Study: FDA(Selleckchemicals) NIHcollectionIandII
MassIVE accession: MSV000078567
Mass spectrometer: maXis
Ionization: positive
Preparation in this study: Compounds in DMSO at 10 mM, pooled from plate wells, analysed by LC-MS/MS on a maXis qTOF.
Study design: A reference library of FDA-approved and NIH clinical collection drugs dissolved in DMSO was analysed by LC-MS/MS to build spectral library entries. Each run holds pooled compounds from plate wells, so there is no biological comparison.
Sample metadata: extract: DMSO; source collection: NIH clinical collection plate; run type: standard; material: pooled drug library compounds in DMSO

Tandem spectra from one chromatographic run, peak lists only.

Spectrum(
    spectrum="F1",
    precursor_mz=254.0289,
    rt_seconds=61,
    moz=[141.9232,166.9352,167.9160,178.9499,183.9128,194.9475,195.9113,204.9461,213.9208,220.9641,229.9228,236.9358,252.1589,254.0266],
    h=[5.1,5.1,7.1,5.3,8.6,5.3,7.7,5.5,13.6,5.3,5.2,11.7,5.7,100.0]
)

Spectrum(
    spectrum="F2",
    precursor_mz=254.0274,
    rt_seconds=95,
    moz=[97.9995,117.9178,136.9341,165.9044,168.9317,185.9842,190.9253,195.8575,198.9294,213.9227,215.9224,234.9458,235.0241,254.0268],
    h=[2.9,3.0,3.0,3.7,2.6,2.9,2.6,3.0,3.1,5.4,3.0,4.1,2.8,100.0]
)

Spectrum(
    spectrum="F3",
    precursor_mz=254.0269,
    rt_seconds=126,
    moz=[48.0404,115.1141,140.9622,147.1175,168.9244,194.9651,200.1086,209.1473,209.9944,220.1247,230.9864,234.9442,252.1684,254.0267],
    h=[3.0,3.2,3.0,2.9,3.1,3.7,3.6,3.2,2.9,4.0,3.2,4.3,3.0,100.0]
)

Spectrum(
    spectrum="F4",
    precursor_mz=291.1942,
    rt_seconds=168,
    moz=[158.0797,160.1349,170.0734,184.0902,185.0772,210.0723,212.0942,213.0995,248.9750,250.9742,252.0041,272.0165,274.9991,291.1931],
    h=[14.6,11.7,14.0,12.3,12.6,22.2,100.0,23.1,12.6,17.2,13.7,11.7,13.5,21.4]
)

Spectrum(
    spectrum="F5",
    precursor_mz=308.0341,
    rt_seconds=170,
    moz=[78.9434,107.0870,130.8477,206.9570,226.1086,227.1130,262.9942,264.9898,289.1101,303.8312,305.1601,306.0343,306.1586,308.0331],
    h=[3.7,3.6,4.1,4.3,28.1,5.0,6.3,6.2,3.5,3.8,8.3,71.9,6.8,100.0]
)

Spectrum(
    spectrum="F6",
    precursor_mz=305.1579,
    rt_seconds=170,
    moz=[149.0066,155.0186,158.0708,170.0900,186.0751,202.8942,215.0868,216.0862,226.1102,227.1116,248.9740,262.9958,299.9374,305.1578],
    h=[8.9,9.1,9.7,9.1,8.2,8.5,9.5,11.5,55.9,35.7,9.7,13.8,9.9,100.0]
)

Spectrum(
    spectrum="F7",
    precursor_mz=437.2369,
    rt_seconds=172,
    moz=[90.9854,161.0479,226.8999,292.0277,302.0194,303.9907,306.0241,322.0067,357.3599,398.9546,415.2376,429.2652,435.1520,437.2320],
    h=[8.0,9.9,8.6,8.2,7.4,9.5,17.3,8.4,8.4,9.5,8.6,8.4,7.6,100.0]
)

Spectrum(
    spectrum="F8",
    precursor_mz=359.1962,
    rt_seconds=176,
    moz=[108.8573,116.1050,179.0858,207.0286,215.0576,231.0682,244.0964,275.0714,300.1234,301.1277,321.0825,341.7840,349.0891,359.1949],
    h=[3.8,3.7,3.1,3.1,3.1,3.6,10.0,3.4,3.2,3.4,3.1,3.3,10.1,100.0]
)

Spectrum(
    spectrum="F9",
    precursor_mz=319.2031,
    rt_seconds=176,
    moz=[111.0758,158.0813,170.0614,178.9713,212.0918,213.0988,240.0825,248.9795,249.9787,250.9735,292.0211,293.0261,294.0135,319.2040],
    h=[22.3,19.0,22.7,17.2,100.0,43.6,20.5,57.5,27.1,49.1,51.7,23.4,17.9,29.3]
)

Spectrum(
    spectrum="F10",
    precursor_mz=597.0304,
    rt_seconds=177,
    moz=[114.0362,117.0958,224.0931,225.1005,226.1010,292.0194,293.0237,294.0170,295.0199,306.0207,343.8070,508.7578,595.0334,597.0291],
    h=[7.4,7.7,52.8,78.7,9.1,50.8,14.4,100.0,19.3,7.1,6.6,6.8,20.1,24.4]
)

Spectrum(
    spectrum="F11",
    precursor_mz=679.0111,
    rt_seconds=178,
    moz=[212.0951,274.9642,292.0187,293.0193,294.0180,295.0192,359.1936,360.1927,386.0335,387.9973,403.0636,560.3216,677.3614,679.0106],
    h=[5.9,6.6,69.4,14.5,100.0,22.9,22.5,7.6,6.5,13.5,6.0,7.3,8.7,6.2]
)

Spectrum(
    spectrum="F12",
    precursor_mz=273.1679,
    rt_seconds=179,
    moz=[142.0963,158.9607,168.9729,171.0099,172.1414,181.0968,187.8602,193.0845,218.1359,225.1792,237.0359,251.0886,253.1491,273.1660],
    h=[6.6,11.4,6.8,8.1,10.6,8.1,7.9,7.6,7.4,7.4,7.4,11.1,7.1,100.0]
)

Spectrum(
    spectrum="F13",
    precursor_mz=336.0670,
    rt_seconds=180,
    moz=[110.0107,116.1075,117.1108,149.0357,150.0439,160.0366,165.0110,179.0464,211.0177,260.1287,318.0583,319.0634,319.2015,336.0639],
    h=[25.5,100.0,28.1,43.8,24.5,28.1,30.7,57.8,43.8,37.5,31.8,43.8,56.2,45.8]
)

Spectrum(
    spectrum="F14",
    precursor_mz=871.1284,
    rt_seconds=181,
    moz=[175.0085,179.0018,192.0106,231.0404,310.0306,314.0575,342.0511,343.0467,359.0794,360.0585,364.0596,386.0419,447.0576,448.0555],
    h=[17.1,11.2,6.9,7.5,6.7,10.5,28.2,6.2,5.2,11.8,6.6,28.0,100.0,24.0]
)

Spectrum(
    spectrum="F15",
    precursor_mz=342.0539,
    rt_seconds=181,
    moz=[181.0835,195.1075,222.0898,228.0581,271.1178,277.0852,287.0325,296.2878,304.2475,324.1137,327.1248,339.2194,340.1888,340.2143],
    h=[26.5,30.7,24.7,100.0,21.7,21.1,35.5,21.1,21.7,22.9,59.6,24.7,25.9,22.3]
)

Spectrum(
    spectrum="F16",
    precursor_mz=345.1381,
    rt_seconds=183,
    moz=[118.0873,135.0518,175.9382,193.0842,228.0557,229.0606,230.0551,235.0137,275.0780,321.0931,327.1218,328.1286,343.1169,345.1371],
    h=[1.6,1.2,1.3,1.8,24.7,3.9,6.7,1.8,1.2,1.2,4.8,2.1,1.8,100.0]
)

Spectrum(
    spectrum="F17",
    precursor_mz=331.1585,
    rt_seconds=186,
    moz=[205.0898,218.0947,240.0565,241.0626,261.0327,268.0916,270.0902,313.1465,314.1489,315.1461,315.2347,316.1443,329.1938,331.1571],
    h=[6.1,4.1,24.0,8.5,6.6,8.5,5.8,100.0,19.8,36.1,3.4,5.6,3.8,47.4]
)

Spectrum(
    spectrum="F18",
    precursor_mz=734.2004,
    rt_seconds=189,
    moz=[225.0528,227.0546,271.0063,281.1817,283.0145,285.0072,285.0833,287.0010,408.9707,452.1948,474.1747,474.2397,475.1804,476.2312],
    h=[12.3,6.5,4.2,5.1,8.7,9.5,4.3,4.1,4.0,4.0,100.0,6.8,11.0,4.0]
)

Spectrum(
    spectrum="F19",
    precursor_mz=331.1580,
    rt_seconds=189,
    moz=[86.0922,194.0925,220.1117,228.0598,229.0657,230.0549,238.0289,256.0547,257.0549,258.0511,284.0851,313.1504,314.1529,329.1413],
    h=[3.3,3.7,4.8,3.8,6.4,5.4,3.8,9.8,5.5,5.5,6.7,7.3,3.5,100.0]
)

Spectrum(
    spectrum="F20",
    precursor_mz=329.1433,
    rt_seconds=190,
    moz=[180.0754,193.0880,220.1148,228.0588,254.0714,256.0529,256.0899,257.0569,258.0522,278.9884,281.7394,284.0847,291.2832,329.1425],
    h=[0.9,2.0,2.0,2.2,1.3,4.9,2.1,1.3,2.0,1.2,1.0,2.9,1.1,100.0]
)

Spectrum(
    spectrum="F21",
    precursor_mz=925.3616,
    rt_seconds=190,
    moz=[336.2137,366.1496,474.1741,475.1786,475.8232,477.1961,544.1252,677.9705,710.3064,789.9936,887.0391,922.0100,922.1500,923.0132],
    h=[4.2,4.2,100.0,19.5,5.8,4.6,4.4,4.8,4.2,9.2,4.4,89.8,4.2,43.1]
)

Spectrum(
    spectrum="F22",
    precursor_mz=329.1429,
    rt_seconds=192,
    moz=[153.8657,187.9067,224.1918,235.7661,256.0576,257.0497,258.0475,281.9467,282.0704,286.2922,313.1454,327.1215,327.2098,329.1428],
    h=[3.2,3.2,2.8,2.5,5.3,3.5,3.0,2.4,2.7,2.9,3.4,3.6,3.2,100.0]
)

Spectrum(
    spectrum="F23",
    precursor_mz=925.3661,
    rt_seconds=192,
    moz=[262.0324,292.0107,474.1724,475.1745,499.7698,565.9482,657.9615,677.9785,789.9863,832.7451,900.3553,921.8864,922.0087,923.0091],
    h=[5.1,7.5,9.0,8.4,5.3,5.5,5.1,7.8,10.7,4.8,5.8,5.1,100.0,54.2]
)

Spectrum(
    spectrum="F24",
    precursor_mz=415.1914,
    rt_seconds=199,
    moz=[178.0486,211.8879,234.2497,250.7925,257.2412,277.9540,286.9449,302.2339,372.8910,373.4408,395.1837,396.1850,411.7491,415.1897],
    h=[1.1,1.3,1.2,1.3,1.5,1.1,1.5,1.1,1.1,1.6,5.2,2.1,1.3,100.0]
)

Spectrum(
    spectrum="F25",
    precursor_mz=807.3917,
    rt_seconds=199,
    moz=[395.1824,396.1787,415.1889,416.1941,417.1964,433.1998,434.2059,807.3890],
    h=[3.8,3.1,100.0,26.5,4.3,19.4,7.4,28.3]
)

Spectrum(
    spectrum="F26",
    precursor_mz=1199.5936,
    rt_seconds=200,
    moz=[415.1903,416.1934,417.1964,433.2003,434.2039,807.3875,808.3919,809.3945,810.3909],
    h=[100.0,21.1,5.3,17.9,7.3,43.6,26.1,6.3,3.3]
)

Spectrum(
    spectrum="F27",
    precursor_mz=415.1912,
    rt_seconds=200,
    moz=[144.0940,167.0846,203.0899,291.2530,331.1895,362.0067,380.1584,394.0136,395.1958,397.1838,413.2328,415.1902],
    h=[3.0,3.1,2.6,2.6,3.0,3.8,2.4,2.4,3.0,2.7,2.6,100.0]
)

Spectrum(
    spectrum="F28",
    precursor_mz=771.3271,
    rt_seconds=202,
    moz=[308.1996,337.1780,361.1116,362.1256,363.1245,379.1235,379.2556,380.1280,381.1223],
    h=[4.7,4.4,16.4,7.0,3.1,100.0,3.8,18.2,4.8]
)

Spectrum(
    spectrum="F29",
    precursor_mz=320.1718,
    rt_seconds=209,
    moz=[230.0493,244.0704,245.0742,273.1062,317.1621,318.1628],
    h=[4.6,5.9,12.6,3.8,14.3,100.0]
)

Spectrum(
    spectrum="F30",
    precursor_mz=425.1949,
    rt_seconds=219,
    moz=[213.0075,237.8639,273.0941,320.9110,340.9526,369.8530,372.0380,374.0523,399.4753,425.1916],
    h=[6.7,4.8,4.5,5.4,6.5,4.5,6.2,5.3,6.5,100.0]
)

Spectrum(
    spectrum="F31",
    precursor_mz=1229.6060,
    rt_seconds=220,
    moz=[425.1945,426.1965,427.2006,443.2046,827.3968,828.4005,829.4019],
    h=[100.0,22.8,4.1,5.8,35.0,14.5,4.9]
)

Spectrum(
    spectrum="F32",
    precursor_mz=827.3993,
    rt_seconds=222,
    moz=[404.2155,425.1935,426.1958,427.2022,443.2041,827.3876],
    h=[3.6,100.0,20.4,10.3,3.5,5.0]
)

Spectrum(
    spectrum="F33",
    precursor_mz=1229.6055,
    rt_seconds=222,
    moz=[337.8838,341.0264,362.9198,425.1931,426.2001,443.1993,444.2054,579.0045,742.6746,827.4036,828.3916,829.3847,977.1696,1175.1243],
    h=[7.0,7.1,7.5,100.0,25.8,9.8,7.3,6.5,6.6,44.5,30.7,11.8,7.0,7.0]
)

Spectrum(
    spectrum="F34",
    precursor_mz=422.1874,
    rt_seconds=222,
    moz=[160.0468,195.0950,226.9479,311.1497,326.1882,386.2097,403.2095,404.2235,420.2739],
    h=[74.6,66.1,62.7,71.2,62.7,64.4,100.0,74.6,71.2]
)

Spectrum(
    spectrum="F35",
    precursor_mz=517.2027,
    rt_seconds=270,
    moz=[164.9229,243.9436,288.9173,358.8818,373.1218,408.9190,433.8963,440.3378,449.0086,517.1987],
    h=[4.0,5.3,4.6,4.5,4.2,4.2,4.0,6.2,3.8,100.0]
)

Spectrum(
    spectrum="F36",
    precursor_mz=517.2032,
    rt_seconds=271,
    moz=[298.6736,463.5349,498.2035,515.2156,517.2013],
    h=[1.6,1.7,2.1,1.3,100.0]
)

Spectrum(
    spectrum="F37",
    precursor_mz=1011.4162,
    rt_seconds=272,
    moz=[517.2012,518.2032,519.2047,535.2103,536.2141,1011.4120],
    h=[100.0,35.0,3.4,37.6,7.7,25.1]
)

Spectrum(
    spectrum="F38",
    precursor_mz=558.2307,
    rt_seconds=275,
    moz=[293.2090,457.9936,517.2004,517.5012,518.2048,519.1215,519.2114,535.2123,535.2893,536.2175,537.2099,537.7327,546.5189,555.1699],
    h=[5.8,4.4,100.0,3.4,38.3,3.8,6.3,28.4,4.1,13.3,9.3,3.5,3.4,4.9]
)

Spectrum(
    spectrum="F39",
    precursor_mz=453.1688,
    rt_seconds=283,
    moz=[195.0253,231.0800,247.1180,354.0976,366.7590,429.4297,447.0027,453.1676],
    h=[3.9,3.0,3.7,3.2,4.6,4.1,4.7,100.0]
)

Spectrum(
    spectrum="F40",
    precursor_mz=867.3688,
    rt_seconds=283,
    moz=[158.9708,260.9026,409.2888,437.1922,438.2014,444.5151,450.5402,453.1667,454.1703,455.1686,455.3266,583.0865,727.3388,805.6582],
    h=[4.7,5.4,4.7,5.9,5.0,5.3,5.6,100.0,53.1,13.0,6.8,4.8,5.3,6.8]
)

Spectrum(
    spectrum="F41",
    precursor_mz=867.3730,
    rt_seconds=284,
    moz=[226.9536,452.1596,453.1652,453.7475,454.1706,454.2376,455.1694,456.1661,459.8082,746.6112,759.9835,821.2571,839.5411],
    h=[4.3,3.9,100.0,6.6,47.6,4.9,15.7,4.2,3.3,3.5,3.7,4.1,4.5]
)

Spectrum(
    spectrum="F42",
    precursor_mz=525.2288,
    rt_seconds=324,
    moz=[65.0168,213.0041,285.7888,339.1497,422.5115,483.0299,490.2010,503.9015,505.2250,505.2740,506.2248,523.0319,523.2640,525.2241],
    h=[1.1,1.1,1.3,1.3,1.1,1.2,1.1,1.5,2.4,1.1,2.7,1.5,1.1,100.0]
)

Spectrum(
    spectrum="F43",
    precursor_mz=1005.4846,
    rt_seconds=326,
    moz=[251.1415,293.1532,303.1363,311.1649,321.1489,322.1540,339.1596,381.1701,399.1790,465.2279,483.2361,484.2394,503.2437,504.2477],
    h=[4.7,7.3,4.9,8.3,16.9,4.7,21.5,6.5,12.6,6.6,23.5,8.1,100.0,29.2]
)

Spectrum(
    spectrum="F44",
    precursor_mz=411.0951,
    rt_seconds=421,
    moz=[181.0862,222.9448,245.1509,277.9206,301.3313,324.9275,371.1647,372.1608,382.8452,389.9852,396.3151,409.3479,411.0958],
    h=[5.2,6.1,7.3,6.4,5.4,5.4,4.6,5.7,7.2,7.3,5.2,6.4,100.0]
)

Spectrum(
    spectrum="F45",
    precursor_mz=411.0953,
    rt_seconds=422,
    moz=[239.1243,254.9479,255.1895,265.2122,298.9522,301.1379,308.9732,323.7985,344.1649,371.1660,371.4318,372.8371,409.2769,411.0934],
    h=[4.8,3.6,4.2,3.5,4.6,11.4,3.6,3.7,4.1,5.0,4.3,4.3,4.1,100.0]
)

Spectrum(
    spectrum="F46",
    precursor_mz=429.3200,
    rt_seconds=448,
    moz=[134.0912,145.1014,154.9885,158.9621,220.9374,226.9494,288.9271,316.0626,353.8355,364.0350,429.3168],
    h=[7.2,7.3,6.2,5.0,6.2,12.5,9.5,5.8,5.8,8.0,100.0]
)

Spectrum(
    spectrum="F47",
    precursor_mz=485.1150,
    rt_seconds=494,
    moz=[117.0546,128.9487,209.0376,226.0637,232.9563,299.0893,325.8712,401.1591,416.2635,419.9525,482.2963,485.1133],
    h=[2.3,2.4,2.3,2.3,2.6,3.1,2.6,3.1,2.3,1.7,2.9,100.0]
)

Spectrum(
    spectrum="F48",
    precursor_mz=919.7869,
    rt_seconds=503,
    moz=[202.9955,226.9566,244.9326,380.8924,464.8850,639.4131,677.9745,782.8405,789.9927,825.6088],
    h=[35.2,43.9,40.6,40.6,40.6,76.9,33.0,48.3,100.0,46.1]
)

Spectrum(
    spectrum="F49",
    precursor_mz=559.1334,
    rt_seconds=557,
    moz=[166.0878,226.9467,227.0468,242.7698,269.9655,282.9368,301.2169,302.8327,364.2517,420.8982,475.9449,477.5702,537.0269,559.1319],
    h=[1.9,2.0,2.0,1.7,2.0,2.2,2.0,1.8,1.7,1.7,2.0,2.4,2.4,100.0]
)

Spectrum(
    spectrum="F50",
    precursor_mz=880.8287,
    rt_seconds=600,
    moz=[172.1181,226.9500,242.9353,286.0354,362.9341,430.9062,465.0575,471.1040,472.1104,473.1048,473.1703,474.1048,475.1062,476.1074],
    h=[9.3,6.3,4.5,5.1,4.8,5.5,4.1,100.0,36.3,58.5,4.3,25.5,17.8,6.0]
)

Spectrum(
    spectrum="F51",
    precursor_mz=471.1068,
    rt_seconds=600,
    moz=[116.0527,172.1163,173.1212,174.1158,200.9484,257.1359,268.0237,270.0203,286.0314,288.0297,352.0934,379.0347,408.3878,471.1057],
    h=[13.6,24.5,5.0,2.6,4.0,2.6,3.1,5.5,5.3,2.8,2.8,2.7,2.8,100.0]
)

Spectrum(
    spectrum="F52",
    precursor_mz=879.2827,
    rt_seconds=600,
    moz=[51.0081,116.0550,158.9709,172.1149,226.9521,243.9373,268.0289,286.0368,388.8583,471.1074,472.1079,473.1060,474.1105,475.1003],
    h=[4.7,4.2,4.3,21.0,6.2,6.1,5.5,9.2,6.0,100.0,25.9,45.0,14.9,5.9]
)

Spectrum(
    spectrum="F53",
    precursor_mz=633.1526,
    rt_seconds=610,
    moz=[158.1912,158.9646,226.9515,294.9468,362.9260,422.8901,430.9135,498.8924,566.8845,593.7994,630.5249,631.4335,631.6060,633.1493],
    h=[6.4,23.2,39.0,5.0,51.6,5.5,39.9,6.0,11.1,6.0,5.2,7.0,5.3,100.0]
)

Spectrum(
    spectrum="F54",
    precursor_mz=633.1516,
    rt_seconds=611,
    moz=[158.9643,175.1392,226.9530,318.1788,344.6747,362.9264,363.9267,364.9365,430.9128,498.8993,598.8939,619.0104,631.4393,633.1521],
    h=[5.7,3.0,13.3,2.2,2.4,12.6,3.6,2.5,7.5,3.8,2.8,2.5,4.0,100.0]
)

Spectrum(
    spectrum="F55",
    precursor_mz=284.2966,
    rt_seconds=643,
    moz=[109.0999,113.0940,162.1453,198.0380,215.1150,218.1322,242.1335,257.9013,265.2403,266.2927,282.0860,282.2693,284.2951],
    h=[3.7,3.5,4.1,3.4,3.3,4.1,4.5,3.8,4.1,3.7,3.4,3.2,100.0]
)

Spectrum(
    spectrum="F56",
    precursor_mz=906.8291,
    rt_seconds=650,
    moz=[172.0603,226.9536,228.9542,294.9390,362.9270,379.9142,430.9173,498.8951,566.8873,567.9003,634.8795,702.8675,770.8452,840.7985],
    h=[11.1,100.0,8.6,14.4,31.7,10.3,35.4,12.3,11.1,10.3,32.9,24.7,22.4,9.3]
)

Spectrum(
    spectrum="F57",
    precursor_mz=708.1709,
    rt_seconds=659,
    moz=[158.9707,226.9509,273.1797,362.9293,363.9364,379.9340,420.8695,430.9172,433.9249,472.9015,567.7758,572.9235,706.4130,708.1694],
    h=[9.1,27.9,7.5,7.3,7.3,7.9,7.3,11.5,7.9,7.9,7.5,8.8,10.0,100.0]
)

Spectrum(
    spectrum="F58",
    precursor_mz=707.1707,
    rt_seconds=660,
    moz=[158.9633,224.1082,226.9496,228.9519,362.9225,430.9177,431.9168,434.9161,498.9081,499.9473,583.7402,694.3670,705.4708,707.1704],
    h=[4.7,1.9,9.4,2.8,2.0,2.9,2.1,2.8,2.9,1.9,1.9,1.9,2.7,100.0]
)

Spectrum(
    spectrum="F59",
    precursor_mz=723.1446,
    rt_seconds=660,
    moz=[216.9264,225.1462,226.9456,243.9401,311.9643,362.9257,430.9117,436.2703,446.8954,447.9084,612.1459,719.4803,721.4780,723.1434],
    h=[5.1,6.1,5.0,7.0,5.5,9.3,12.0,5.5,7.3,10.7,5.0,5.1,7.6,100.0]
)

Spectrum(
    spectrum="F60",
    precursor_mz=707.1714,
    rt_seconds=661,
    moz=[190.1173,226.9519,227.9534,242.9247,270.9635,354.9892,362.9249,363.9297,430.9128,431.9257,432.9196,628.4288,705.4858,707.1685],
    h=[7.5,36.6,10.9,9.8,7.8,7.8,12.3,11.7,12.5,13.4,16.8,8.2,14.5,100.0]
)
